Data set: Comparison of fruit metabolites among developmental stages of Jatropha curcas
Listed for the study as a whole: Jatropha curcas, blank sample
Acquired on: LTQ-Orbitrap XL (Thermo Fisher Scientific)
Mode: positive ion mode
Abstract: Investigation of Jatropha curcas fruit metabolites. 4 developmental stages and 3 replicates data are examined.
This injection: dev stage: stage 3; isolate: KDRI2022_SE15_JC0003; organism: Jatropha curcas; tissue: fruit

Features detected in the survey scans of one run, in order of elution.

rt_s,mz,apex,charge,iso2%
863,159.537,3.0e4,-,-
865,185.117,3.5e4,-,-
865,219.134,3.1e4,-,-
867,103.095,2.1e5,-,-
867,607.018,7.5e4,-,-
867,834.407,6.9e4,-,-
867,465.102,6.2e4,-,-
868,103.112,3.2e5,-,-
868,333.081,1.6e5,-,-
868,492.012,1.1e5,-,-
868,260.043,8.9e4,-,-
868,678.290,4.0e4,-,-
868,188.055,3.7e4,-,-
870,478.023,1.9e5,-,-
870,842.096,1.8e5,-,-
870,483.002,1.7e5,1,-
870,1016.431,1.0e5,2,-
870,497.054,9.7e4,-,-
870,180.087,9.4e4,-,-
870,350.108,8.3e4,-,-
870,507.984,8.2e4,-,-
870,435.020,6.8e4,-,-
870,473.096,5.3e4,-,-
870,215.103,4.1e4,-,-
870,476.034,3.9e4,-,-
870,436.996,3.8e4,-,-
870,450.994,3.8e4,-,-
870,617.060,3.4e4,-,-
870,202.107,3.4e4,-,-
874,199.060,1.1e5,-,-
874,181.050,7.4e4,-,-
874,339.107,5.1e4,-,-
876,130.008,2.6e5,-,-
876,757.197,8.2e4,1,-
876,130.526,5.5e4,-,-
878,506.150,3.7e5,1,-
878,319.102,2.0e5,-,-
878,166.089,1.3e5,-,-
878,489.124,1.0e5,-,-
878,264.039,4.7e4,-,-
